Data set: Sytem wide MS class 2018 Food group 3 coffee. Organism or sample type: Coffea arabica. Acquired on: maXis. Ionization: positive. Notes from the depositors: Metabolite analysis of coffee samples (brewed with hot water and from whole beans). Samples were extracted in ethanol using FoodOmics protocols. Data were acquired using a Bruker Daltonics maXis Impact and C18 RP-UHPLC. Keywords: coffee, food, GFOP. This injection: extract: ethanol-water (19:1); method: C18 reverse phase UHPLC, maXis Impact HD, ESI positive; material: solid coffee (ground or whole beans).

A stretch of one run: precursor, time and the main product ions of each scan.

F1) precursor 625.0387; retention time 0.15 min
(477.989 5)
(540.006 13)
(558.017 4)
(622.029 100)
(623.032 18)

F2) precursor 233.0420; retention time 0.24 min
(94.065 59)
(96.044 7)
(108.046 11)
(110.063 17)
(122.061 4)
(124.075 100)
(125.080 8)
(128.069 6)
(138.053 9)
(143.030 5)
(188.070 8)

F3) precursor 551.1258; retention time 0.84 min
(135.044 10)
(163.038 100)
(164.042 9)
(195.086 50)
(237.006 6)
(367.034 4)
(375.035 5)
(377.079 5)
(393.054 7)
(411.063 12)
(429.068 19)

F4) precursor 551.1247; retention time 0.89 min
(135.045 9)
(145.029 11)
(163.038 100)
(164.041 7)
(195.088 41)
(237.008 7)
(273.027 7)
(393.047 7)
(411.060 9)
(429.074 17)

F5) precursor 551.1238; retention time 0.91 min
(135.043 17)
(145.027 12)
(163.038 100)
(164.043 17)
(195.086 62)
(196.089 13)
(218.995 5)
(237.010 7)
(255.019 9)
(273.027 9)
(333.027 5)
(393.053 9)
(411.065 9)
(429.072 21)
(447.075 5)

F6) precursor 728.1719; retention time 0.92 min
(163.039 42)
(164.042 4)
(185.021 7)
(215.053 15)
(359.071 6)
(377.085 100)
(378.088 12)

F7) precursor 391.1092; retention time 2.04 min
(135.044 7)
(138.067 12)
(145.025 6)
(163.039 22)
(195.087 100)
(196.090 11)
(273.028 6)

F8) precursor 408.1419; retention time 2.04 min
(138.068 7)
(144.036 9)
(149.082 4)
(151.097 4)
(153.040 7)
(166.044 18)
(175.048 10)
(194.082 11)
(195.059 8)
(195.087 25)
(196.046 8)
(196.086 7)
(201.070 8)
(204.062 19)
(210.076 13)
(214.057 5)
(217.070 54)
(218.071 5)
(223.067 10)
(232.073 93)
(235.079 11)
(241.076 100)
(242.080 6)
(244.086 5)
(255.041 6)
(269.055 9)
(273.050 9)
(287.066 11)
(320.107 20)

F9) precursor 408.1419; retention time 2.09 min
(135.032 4)
(138.065 5)
(144.036 16)
(149.081 6)
(153.041 14)
(166.044 20)
(175.051 13)
(194.079 12)
(195.056 6)
(195.088 17)
(196.047 7)
(204.062 18)
(210.076 10)
(214.061 7)
(217.069 55)
(223.065 16)
(232.072 100)
(233.073 5)
(235.081 18)
(241.076 95)
(251.043 4)
(269.056 10)
(273.053 6)
(287.068 14)
(320.107 32)

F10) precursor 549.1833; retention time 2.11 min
(138.065 5)
(163.039 25)
(195.087 100)
(196.090 11)

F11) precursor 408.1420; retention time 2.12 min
(138.066 5)
(144.036 18)
(149.082 6)
(153.040 13)
(166.045 23)
(175.050 16)
(194.080 15)
(195.059 7)
(195.086 24)
(196.046 5)
(201.070 4)
(204.062 22)
(210.077 10)
(214.060 7)
(217.069 60)
(223.066 13)
(232.072 100)
(235.079 14)
(237.028 5)
(241.076 91)
(251.045 6)
(269.056 9)
(273.051 8)
(287.068 15)
(320.107 31)

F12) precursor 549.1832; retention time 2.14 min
(138.066 5)
(163.039 25)
(195.087 100)
(196.090 10)

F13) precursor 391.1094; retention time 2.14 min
(138.065 14)
(163.039 11)
(195.088 100)
(196.090 8)

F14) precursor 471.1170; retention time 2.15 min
(84.958 11)
(135.043 20)
(145.030 10)
(163.039 100)
(164.041 13)
(195.087 14)
(213.008 4)
(231.019 7)
(249.030 7)
(255.020 9)
(273.028 12)
(291.037 4)
(297.050 9)
(315.062 22)
(316.064 5)
(341.057 4)
(359.065 5)
(405.076 5)
(411.060 15)
(429.069 18)
(430.074 8)
(447.077 4)

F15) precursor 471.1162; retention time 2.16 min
(84.959 8)
(117.033 4)
(135.042 13)
(145.027 12)
(163.038 100)
(164.043 13)
(195.088 20)
(203.024 5)
(213.010 5)
(231.016 9)
(249.028 7)
(255.016 5)
(273.029 10)
(297.049 17)
(315.062 12)
(361.044 4)
(369.047 4)
(393.053 6)
(405.071 5)
(411.058 11)
(429.069 12)

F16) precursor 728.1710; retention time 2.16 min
(163.038 19)
(374.077 5)
(377.085 100)
(378.088 11)

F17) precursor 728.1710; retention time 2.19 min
(163.038 20)
(377.085 100)
(378.087 10)

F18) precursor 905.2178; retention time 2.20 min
(163.038 100)
(164.045 10)
(374.074 33)
(411.062 7)
(551.128 19)
(551.628 12)
(552.130 6)
(567.103 7)
(568.106 5)
(585.112 16)
(747.143 32)
(748.161 9)
(749.147 6)

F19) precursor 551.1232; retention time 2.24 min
(138.065 5)
(163.039 55)
(164.042 7)
(195.087 100)
(196.090 11)
(429.069 5)

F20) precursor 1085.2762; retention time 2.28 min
(163.039 12)
(377.085 100)
(378.088 19)
(747.144 4)

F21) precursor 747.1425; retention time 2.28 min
(145.025 5)
(163.039 28)
(177.055 7)
(197.041 5)
(199.039 8)
(215.049 10)
(323.043 6)
(359.073 5)
(377.087 37)
(378.085 5)
(391.100 100)
(392.105 14)
(393.053 7)
(411.058 19)
(412.068 5)
(429.071 19)
(447.079 5)
(729.147 5)
(747.139 15)

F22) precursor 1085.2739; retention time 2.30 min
(163.039 10)
(377.085 100)
(378.087 18)
(747.146 5)

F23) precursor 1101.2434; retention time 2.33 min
(163.038 15)
(177.053 7)
(215.050 5)
(359.073 7)
(377.085 63)
(378.086 11)
(391.101 100)
(392.104 26)
(393.095 5)
(429.070 9)
(747.143 44)
(748.089 6)
(748.145 16)
(749.150 6)

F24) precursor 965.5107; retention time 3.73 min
(145.049 5)
(239.180 8)
(285.185 100)
(286.188 22)
(303.195 48)
(304.199 10)

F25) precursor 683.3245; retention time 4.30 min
(163.041 7)
(164.044 6)
(177.051 6)
(347.096 10)
(681.287 6)
(683.326 100)

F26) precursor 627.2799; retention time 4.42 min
(163.039 36)
(164.041 5)
(477.994 6)
(480.002 7)
(542.012 13)
(623.032 10)
(624.035 100)
(624.287 5)
(625.035 13)
(625.213 6)
(625.261 11)
(627.273 6)

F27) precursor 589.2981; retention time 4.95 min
(147.043 1)
(287.114 5)
(329.171 2)
(558.028 2)
(589.299 100)

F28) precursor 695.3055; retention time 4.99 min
(191.071 45)
(357.204 100)
(358.208 75)
(359.207 18)
(363.121 5)
(695.309 27)

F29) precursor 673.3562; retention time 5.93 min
(371.168 14)
(372.173 2)
(673.356 100)

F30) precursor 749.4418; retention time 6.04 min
(590.360 3)
(591.350 2)
(636.361 11)
(637.361 6)
(749.443 100)

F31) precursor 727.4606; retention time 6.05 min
(72.081 11)
(86.096 5)
(157.130 7)
(185.128 12)
(245.186 6)
(285.178 6)
(295.164 25)
(296.170 7)
(313.176 59)
(314.179 11)
(366.243 7)
(384.249 9)
(394.233 70)
(395.235 14)
(412.244 100)
(413.245 18)
(483.283 84)
(484.285 24)
(596.370 7)

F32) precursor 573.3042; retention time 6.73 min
(155.010 11)
(313.275 100)
(314.278 23)

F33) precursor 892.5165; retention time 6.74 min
(745.447 15)
(746.444 4)
(892.515 100)

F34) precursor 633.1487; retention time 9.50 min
(633.149 100)

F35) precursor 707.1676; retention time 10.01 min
(707.169 100)

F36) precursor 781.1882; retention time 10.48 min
(781.188 100)

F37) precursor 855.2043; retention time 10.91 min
(226.950 5)
(317.879 7)
(855.206 100)

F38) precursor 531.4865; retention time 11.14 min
(158.963 9)
(195.974 6)
(226.950 5)
(263.961 5)
(368.965 6)
(531.485 100)

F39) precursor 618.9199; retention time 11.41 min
(195.973 13)
(237.980 13)
(248.975 10)
(290.928 12)
(295.894 11)
(317.878 15)
(393.970 30)
(413.977 22)
(415.971 19)
(455.992 16)
(475.995 18)
(477.988 42)
(540.008 100)
(541.002 14)
(558.010 38)
(615.580 21)
(616.582 13)

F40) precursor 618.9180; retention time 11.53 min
(289.939 17)
(317.874 15)
(331.951 16)
(393.973 22)
(413.981 21)
(415.973 20)
(455.990 20)
(475.994 15)
(477.992 50)
(540.006 100)
(558.013 33)
(615.582 22)
(616.586 22)
